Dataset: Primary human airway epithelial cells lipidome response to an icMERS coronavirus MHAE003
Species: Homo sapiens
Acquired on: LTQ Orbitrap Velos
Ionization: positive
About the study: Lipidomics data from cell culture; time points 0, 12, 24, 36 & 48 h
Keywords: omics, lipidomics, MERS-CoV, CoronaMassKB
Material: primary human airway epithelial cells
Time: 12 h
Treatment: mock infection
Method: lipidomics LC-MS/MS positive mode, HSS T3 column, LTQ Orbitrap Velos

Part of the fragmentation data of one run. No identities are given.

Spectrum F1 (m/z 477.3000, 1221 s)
mzs: [90.994,102.128,219.205,225.884,296.784,307.099,308.113,309.116,361.081,362.307,363.167,364.176,365.178,416.211,419.225,421.241,430.442,433.232,434.235,450.849]
intensities: [0.062,0.197,0.066,0.082,0.064,0.077,0.211,0.174,0.071,0.064,0.160,0.693,1.000,0.065,0.105,0.380,0.072,0.105,0.825,0.068]

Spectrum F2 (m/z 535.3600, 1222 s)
mzs: [106.916,133.953,152.848,184.074,227.175,242.025,251.044,363.161,364.167,381.260,416.022,425.310,437.086,493.147]
intensities: [0.147,0.132,0.111,0.283,0.505,0.137,0.195,0.459,0.176,0.153,0.114,0.157,0.711,1.000]

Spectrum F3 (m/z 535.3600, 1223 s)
mzs: [447.689,448.660,474.862,475.509,476.428,477.483,479.340,490.541,493.224,499.701,517.526,518.559,527.010]
intensities: [0.021,0.051,0.093,1.000,0.083,0.022,0.082,0.060,0.077,0.024,0.185,0.077,0.049]

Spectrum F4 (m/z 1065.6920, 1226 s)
mzs: [485.338,489.253,499.530,506.608,518.445,549.136,570.851,591.667,672.591,685.621,692.816,764.937,795.852,838.611,839.456,874.688,882.872,907.781,928.633,933.963,947.878,965.541,967.959,979.843,980.844,985.355,989.036,1003.302,1005.646,1007.913,1021.787,1030.922,1033.811,1036.036,1039.469,1045.791]
intensities: [0.203,0.225,0.264,0.243,0.239,0.309,0.185,0.198,0.223,0.296,0.234,0.225,0.651,0.208,0.295,0.256,0.253,0.218,0.225,0.222,0.247,0.309,0.931,0.207,0.260,0.355,0.549,0.297,1.000,0.468,0.232,0.259,0.421,0.317,0.305,0.355]

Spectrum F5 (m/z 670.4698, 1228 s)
mzs: [195.181,196.180,197.102,343.049,367.431,371.388,404.461,433.364,442.477,498.458,537.501,543.537,558.587,566.692,569.544,576.285,583.861,594.720,597.694,607.665,610.545,611.553,612.615,614.660,615.698,625.547,626.399,631.412,634.805,635.545,638.509,642.768,652.034,652.773,653.584,658.902]
intensities: [0.842,1.000,0.067,0.048,0.051,0.050,0.045,0.046,0.054,0.043,0.064,0.049,0.043,0.054,0.073,0.061,0.066,0.060,0.058,0.100,0.143,0.547,0.225,0.073,0.044,0.725,0.079,0.070,0.068,0.227,0.058,0.041,0.079,0.424,0.351,0.095]

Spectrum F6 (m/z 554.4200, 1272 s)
mzs: [103.039,120.966,133.086,164.008,255.232,391.284,413.266,465.237,511.243]
intensities: [0.024,0.115,0.057,0.198,1.000,0.052,0.229,0.084,0.215]

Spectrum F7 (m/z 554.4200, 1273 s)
mzs: [164.077,255.320,413.403,491.568,508.446,511.403,512.388,536.580,537.593]
intensities: [0.033,0.156,0.077,0.024,0.058,0.521,0.033,0.082,1.000]

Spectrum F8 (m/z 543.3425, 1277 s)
mzs: [215.255,272.934,277.731,341.391,356.422,387.464,422.857,427.836,440.451,441.482,459.302,461.521,467.530,469.518,470.500,480.582,481.484,482.504,483.482,485.487,486.886,493.413,497.697,498.677,499.469,507.595,508.523,511.563,513.574,524.444,525.537,526.537,527.248,531.767,534.378,535.259]
intensities: [0.352,0.071,0.058,0.062,0.050,0.053,0.076,0.078,0.055,0.064,0.108,0.080,0.118,0.079,0.052,0.239,0.109,0.287,0.205,0.458,0.153,0.072,0.094,0.243,0.065,0.113,0.095,0.228,0.075,0.199,1.000,0.599,0.136,0.055,0.147,0.183]

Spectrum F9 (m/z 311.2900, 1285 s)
mzs: [109.125,127.163,135.148,141.187,151.140,169.171,177.186,179.214,191.245,193.201,209.251,225.167,237.278,249.304,255.302,269.277,275.346,293.358,294.303]
intensities: [0.093,0.057,0.025,0.031,0.210,0.050,0.064,0.060,0.173,0.042,0.038,0.025,0.024,0.026,0.108,0.045,0.419,1.000,0.065]

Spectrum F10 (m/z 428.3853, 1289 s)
mzs: [151.179,186.223,256.228,269.305,270.281,285.246,286.320,306.354,309.168,319.082,330.327,341.259,343.300,346.386,353.312,365.400,366.092,368.434,369.399,372.389,382.724,383.474,384.424,396.271,411.390,412.068]
intensities: [0.028,0.032,0.027,0.076,0.122,0.092,0.025,0.032,0.042,0.168,0.027,0.360,0.027,0.025,0.020,0.469,0.037,0.055,0.025,0.052,0.188,1.000,0.036,0.030,0.289,0.029]

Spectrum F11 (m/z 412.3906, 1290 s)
mzs: [175.186,223.231,227.279,249.287,269.280,272.305,283.249,340.413,341.410,350.407,354.740,356.399,368.375,369.662,370.323,377.402,380.465,381.469,394.462,395.427,396.186]
intensities: [0.023,0.021,0.027,0.041,0.087,0.027,0.027,0.026,0.026,0.022,0.028,0.041,0.065,0.023,0.028,0.106,0.057,0.021,0.692,1.000,0.055]

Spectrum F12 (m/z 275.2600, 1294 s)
mzs: [107.138,149.152,163.178,189.189,191.237,215.150]
intensities: [1.000,0.097,0.076,0.045,0.661,0.022]

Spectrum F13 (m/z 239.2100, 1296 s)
mzs: [124.164,125.138,126.146,127.131,137.171,139.150,140.140,155.197,156.111,165.100,181.207,194.092,197.247,203.260,220.036,222.274]
intensities: [0.545,0.112,0.096,0.056,0.083,0.615,0.238,0.059,0.021,0.081,0.064,0.024,0.105,0.081,0.051,1.000]

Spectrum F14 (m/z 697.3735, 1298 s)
mzs: [103.039,120.966,123.118,133.086,140.143,146.982,149.943,164.136,167.024,184.073,255.232,256.235,269.247,270.251,309.279,330.176,330.200,357.935,369.183,397.468,433.152,483.497,491.415,513.353,514.350,526.365,552.265,577.519,583.256,599.502,611.326,639.320,697.365]
intensities: [0.288,0.065,0.050,0.051,0.032,0.041,0.033,0.030,0.030,0.092,0.680,0.302,0.163,0.090,0.049,0.028,0.026,0.031,0.344,0.027,0.082,0.033,0.032,0.074,0.047,0.041,0.084,0.142,0.119,0.104,0.522,1.000,0.315]

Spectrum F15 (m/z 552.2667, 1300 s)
mzs: [168.097,184.176,441.439,468.434,484.491,489.391,494.680,496.521,506.483,507.483,509.439,517.613,533.703,534.580,535.491]
intensities: [0.047,0.025,0.251,0.030,0.293,0.038,0.038,0.029,1.000,0.088,0.050,0.020,0.055,0.238,0.070]

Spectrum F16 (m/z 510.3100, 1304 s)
mzs: [184.184,367.415,368.424,369.394,370.018,447.535,465.548,492.516,493.490]
intensities: [0.046,0.266,0.218,1.000,0.061,0.031,0.048,0.209,0.056]

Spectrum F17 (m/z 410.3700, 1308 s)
mzs: [123.165,138.170,195.186,214.248,264.293,268.245,280.108,290.360,308.333,309.290,324.695,334.719,336.380,340.677,347.662,354.434,364.281,366.326,367.727,377.464]
intensities: [0.168,0.210,0.150,0.129,0.163,0.309,0.226,0.270,0.161,0.528,0.149,0.267,0.216,0.200,0.198,1.000,0.734,0.202,0.123,0.149]

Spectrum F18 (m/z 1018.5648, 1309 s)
mzs: [369.423,390.153,468.682,493.421,509.313,510.526,549.506,569.520,590.514,603.595,657.779,684.682,777.541,833.762,850.309,872.585,875.738,878.631,895.830,918.520,920.870,921.784,922.620,932.186,933.847,943.861,958.958,970.942,972.747,974.643,975.649,976.606,982.910,983.950,1000.950,1001.888]
intensities: [0.099,0.093,0.124,0.433,0.095,0.150,0.269,0.104,0.109,0.116,0.101,0.111,0.844,1.000,0.081,0.188,0.097,0.083,0.116,0.079,0.098,0.155,0.361,0.138,0.579,0.085,0.189,0.090,0.093,0.082,0.170,0.251,0.109,0.204,0.726,0.851]

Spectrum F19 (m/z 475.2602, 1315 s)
mzs: [289.062,307.073,345.125,363.136,401.187,419.198]
intensities: [0.111,0.177,0.451,0.716,0.599,1.000]

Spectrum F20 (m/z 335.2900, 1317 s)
mzs: [97.115,109.100,111.038,123.116,137.108,149.149,151.160,161.131,165.212,175.221,177.170,179.228,191.220,203.208,209.200,219.279,221.212,223.213,233.284,237.232,247.278,251.297,275.293,277.316,279.317,289.360,301.146,317.396,318.329]
intensities: [0.023,0.055,0.021,0.083,0.060,0.029,0.076,0.036,0.050,0.024,0.033,0.085,0.024,0.037,0.053,0.037,0.049,0.062,0.038,0.048,0.028,0.068,0.027,0.033,0.067,0.044,0.025,1.000,0.067]

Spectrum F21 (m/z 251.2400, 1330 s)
mzs: [95.124,124.124,135.137,139.155,140.123,149.185,151.197,154.176,155.056,165.125,167.159,167.961,169.154,179.187,180.201,191.997,209.228,223.205,234.157]
intensities: [0.127,0.110,0.139,0.178,0.028,0.377,0.118,0.792,0.132,0.122,1.000,0.092,0.057,0.295,0.057,0.046,0.078,0.035,0.358]

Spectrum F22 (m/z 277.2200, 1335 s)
mzs: [135.119,137.175,149.182,151.098,155.198,175.211,177.207,191.203,193.244,203.243,203.849,217.107,221.280,260.234]
intensities: [0.102,0.099,0.063,0.067,0.049,0.046,0.037,0.060,0.099,1.000,0.141,0.026,0.032,0.059]

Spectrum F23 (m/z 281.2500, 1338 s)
mzs: [109.115,111.105,123.134,137.116,141.126,161.184,165.120,167.206,169.178,179.133,180.176,181.216,182.115,183.165,197.214,205.237,206.200,207.233,211.213,225.213,235.291,238.275,239.271,245.308,246.297,263.314,264.320]
intensities: [0.038,0.038,0.050,0.058,0.032,0.022,0.077,0.023,0.057,0.087,0.032,0.036,0.025,0.087,0.102,0.037,0.025,0.112,0.074,0.074,0.334,0.021,0.021,0.262,0.119,1.000,0.349]

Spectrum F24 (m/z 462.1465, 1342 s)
mzs: [95.085,97.102,109.101,120.966,121.102,123.080,123.117,135.081,140.143,145.998,149.059,170.142,176.992,177.995,195.003,247.247,269.821,290.283,308.199,308.294,378.276,400.230,401.257,403.318,404.314,417.238,418.241,419.246,444.285]
intensities: [0.023,0.022,0.058,0.023,0.024,0.039,0.048,0.031,0.024,0.056,0.022,0.044,0.187,0.032,0.057,0.023,0.022,0.115,0.030,0.087,0.068,0.026,0.040,0.049,0.026,0.094,1.000,0.401,0.026]

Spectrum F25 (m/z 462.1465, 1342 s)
mzs: [401.433,403.458,417.474,418.423,419.462,445.147,446.071]
intensities: [0.035,0.021,0.151,0.226,0.090,1.000,0.021]

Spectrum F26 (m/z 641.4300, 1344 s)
mzs: [310.367,359.808,426.251,441.434,447.951,491.995,513.992,521.294,529.690,543.702,581.684,583.429,596.689,611.438,614.109,623.681,624.653,633.132]
intensities: [0.114,0.024,0.022,0.025,0.040,0.058,0.025,0.022,0.027,0.024,0.043,0.041,0.062,0.034,0.022,0.075,0.044,1.000]

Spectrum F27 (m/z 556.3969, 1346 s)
mzs: [104.107,184.073,556.397]
intensities: [1.000,0.194,0.532]

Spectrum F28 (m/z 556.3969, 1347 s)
mzs: [184.204,345.731,352.399,371.406,409.997,413.919,415.485,441.215,444.493,453.548,455.509,467.668,468.684,470.541,471.413,472.575,475.562,479.575,480.515,482.019,492.370,495.545,496.558,497.563,498.573,500.548,510.672,513.517,514.460,520.756,521.648,524.637,537.580,538.642,539.675,547.774]
intensities: [0.127,0.040,0.039,0.237,0.045,0.034,0.091,0.041,0.064,0.036,0.058,0.062,0.055,0.113,0.040,0.059,0.134,0.069,0.058,0.034,0.054,0.069,0.069,0.284,0.210,0.059,0.100,0.592,0.053,0.069,0.100,0.035,0.114,0.561,1.000,0.153]

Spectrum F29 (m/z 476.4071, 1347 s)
mzs: [209.151,321.276,364.282,365.285,476.407]
intensities: [0.006,0.008,0.113,0.024,1.000]

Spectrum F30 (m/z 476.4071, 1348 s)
mzs: [151.122,208.249,282.316,337.420,363.842,403.482,413.712,415.481,416.314,417.479,418.364,419.503,420.473,421.459,433.437,434.403,441.660,449.775,458.658,461.981]
intensities: [0.101,0.393,0.106,0.189,1.000,0.228,0.097,0.271,0.405,0.585,0.123,0.456,0.377,0.671,0.536,0.583,0.401,0.154,0.390,0.126]

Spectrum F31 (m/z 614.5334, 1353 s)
mzs: [415.349,460.557,475.528,476.342,501.568,502.578,596.641,597.603]
intensities: [0.029,0.063,1.000,0.057,0.055,0.523,0.024,0.051]

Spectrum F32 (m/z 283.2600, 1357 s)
mzs: [109.144,111.123,121.129,123.152,125.146,135.145,139.120,149.197,151.164,155.121,165.165,177.198,183.201,195.232,199.255,213.249,225.237,227.241,237.279,251.294,265.320,266.102]
intensities: [0.059,0.046,0.037,0.056,0.063,0.057,0.024,0.075,0.076,0.068,0.063,0.067,0.024,0.022,0.041,0.033,0.021,0.035,0.122,0.044,1.000,0.087]

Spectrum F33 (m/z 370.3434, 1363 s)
mzs: [95.086,97.101,106.910,107.049,108.052,109.102,114.055,116.968,123.117,127.112,135.080,136.084,140.107,149.060,149.900,150.063,151.075,155.143,163.075,195.036,221.759,247.167,248.172,266.285,267.268,282.322,310.311,328.320,340.321,352.391]
intensities: [0.046,0.043,0.029,0.086,0.056,0.046,0.034,0.085,0.042,0.076,1.000,0.581,0.043,0.230,0.027,0.168,0.041,0.040,0.037,0.168,0.028,0.044,0.089,0.027,0.037,0.039,0.031,0.064,0.033,0.166]

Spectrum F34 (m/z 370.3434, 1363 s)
mzs: [135.100,169.162,195.180,203.169,227.261,228.252,240.288,244.266,247.257,248.206,249.258,254.233,266.320,281.337,282.298,288.264,289.328,295.140,296.300,310.327,311.280,312.307,314.287,314.975,323.854,328.359,329.119,335.385,338.696,352.424,353.358]
intensities: [0.109,0.047,0.075,0.033,0.033,0.026,0.023,0.051,0.384,0.802,0.057,0.022,0.026,0.022,0.062,0.021,0.040,0.030,0.078,0.071,0.059,0.031,0.080,0.021,0.022,0.137,0.260,0.055,0.052,1.000,0.862]

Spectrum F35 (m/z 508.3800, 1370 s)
mzs: [104.144,125.054,182.200,184.163,240.181,283.333,367.422,406.386,407.252,421.359,427.726,431.512,435.423,445.513,449.530,451.703,452.484,462.674,463.497,473.545,488.820,489.789,490.587,491.519,493.665,499.307,500.057]
intensities: [0.685,0.027,0.025,0.073,0.108,0.045,0.906,0.340,0.036,0.204,0.025,0.062,0.038,0.049,0.090,0.035,0.058,0.029,0.095,0.032,0.022,0.097,0.602,1.000,0.022,0.046,0.024]

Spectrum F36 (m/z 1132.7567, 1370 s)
mzs: [99.044,111.043,133.086,155.070,171.138,199.169,227.200,309.279,353.301]
intensities: [0.057,0.022,0.093,0.040,0.139,0.069,0.140,1.000,0.021]

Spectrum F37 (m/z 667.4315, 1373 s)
mzs: [184.126,284.204,355.766,385.319,449.771,476.540,477.470,517.619,554.529,555.739,569.682,573.680,576.644,578.568,579.795,585.622,591.679,593.774,604.348,606.348,607.626,609.655,610.778,611.594,618.318,619.706,622.662,631.900,632.677,635.709,637.395,640.616,648.497,649.652,650.588,658.683]
intensities: [0.086,0.081,0.070,0.119,0.080,0.361,0.071,0.534,0.099,0.079,0.144,0.071,0.156,0.106,0.102,0.095,0.142,0.088,0.222,0.152,0.114,0.714,0.077,0.070,0.305,0.108,0.119,0.175,0.301,0.072,0.150,0.115,0.107,1.000,0.349,0.102]

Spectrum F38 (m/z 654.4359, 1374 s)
mzs: [285.192,309.361,341.306,469.511,551.690,553.390,554.019,569.347,578.727,591.598,593.709,594.557,596.693,608.601,609.608,635.815,636.569,637.654]
intensities: [0.234,0.069,1.000,0.023,0.026,0.508,0.037,0.024,0.023,0.034,0.027,0.051,0.038,0.065,0.579,0.035,0.100,0.049]

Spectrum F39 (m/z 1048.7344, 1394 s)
mzs: [309.341,335.355,353.373,397.341,441.400,485.557,529.453,573.551,723.585,943.928,987.880,1031.324,1031.961]
intensities: [0.569,0.046,0.076,0.030,0.075,0.028,0.026,0.021,0.043,0.022,0.032,0.120,1.000]

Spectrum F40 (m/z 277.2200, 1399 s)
mzs: [123.133,135.165,151.121,163.188,175.224,177.198,191.184,203.184,259.321]
intensities: [0.025,0.068,0.048,0.149,1.000,0.024,0.034,0.043,0.293]
